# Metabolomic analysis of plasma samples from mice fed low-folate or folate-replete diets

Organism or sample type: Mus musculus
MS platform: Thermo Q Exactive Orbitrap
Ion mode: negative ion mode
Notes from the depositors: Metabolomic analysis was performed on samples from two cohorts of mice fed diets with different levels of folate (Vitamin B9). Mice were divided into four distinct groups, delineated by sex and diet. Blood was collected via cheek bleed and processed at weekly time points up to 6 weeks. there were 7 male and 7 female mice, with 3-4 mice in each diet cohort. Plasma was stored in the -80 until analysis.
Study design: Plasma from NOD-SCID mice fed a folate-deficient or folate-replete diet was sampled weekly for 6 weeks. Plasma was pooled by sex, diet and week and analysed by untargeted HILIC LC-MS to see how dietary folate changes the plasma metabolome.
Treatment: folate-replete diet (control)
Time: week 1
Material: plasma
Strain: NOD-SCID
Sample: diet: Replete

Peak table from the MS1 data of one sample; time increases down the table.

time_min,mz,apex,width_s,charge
6.42,162.078,1.0e5,15,-
6.42,153.055,9.0e4,13,-
6.42,374.117,8.6e4,19,-
6.42,156.054,8.1e4,15,-
6.42,962.666,7.7e4,16,-
6.42,909.556,7.0e4,107,-
6.42,167.108,6.3e4,55,-
6.42,94.069,5.1e4,20,-
6.42,342.168,5.1e4,40,-
6.42,185.046,4.6e4,19,-
6.42,911.568,4.3e4,35,-
6.42,580.182,4.3e4,8,-
6.42,376.090,4.2e4,12,-
6.42,269.140,4.1e4,22,-
6.42,235.073,4.0e4,13,-
6.42,173.082,3.8e4,27,-
6.44,139.052,4.9e5,15,1
6.44,136.863,2.7e5,80,-
6.44,960.653,1.0e5,16,1
6.44,98.398,1.0e5,32,-
6.44,379.979,9.0e4,13,-
6.44,320.063,8.6e4,14,-
6.44,216.969,6.9e4,15,-
6.44,208.935,6.6e4,26,-
6.44,640.246,6.3e4,13,-
6.44,176.057,6.2e4,20,-
6.44,155.072,4.6e4,155,-
6.46,139.007,5.1e5,93,-
6.46,857.526,3.3e5,37,1
6.46,861.557,1.7e5,33,-
6.46,409.095,1.6e5,19,-
6.46,398.231,1.4e5,14,1
6.46,142.999,1.2e5,16,-
6.46,241.039,1.2e5,32,-
6.46,294.180,1.1e5,139,-
6.46,466.309,8.7e4,47,-
6.46,211.098,7.8e4,28,-
6.46,988.683,7.5e4,16,1
6.46,403.045,5.8e4,15,-
6.46,330.001,5.7e4,18,-
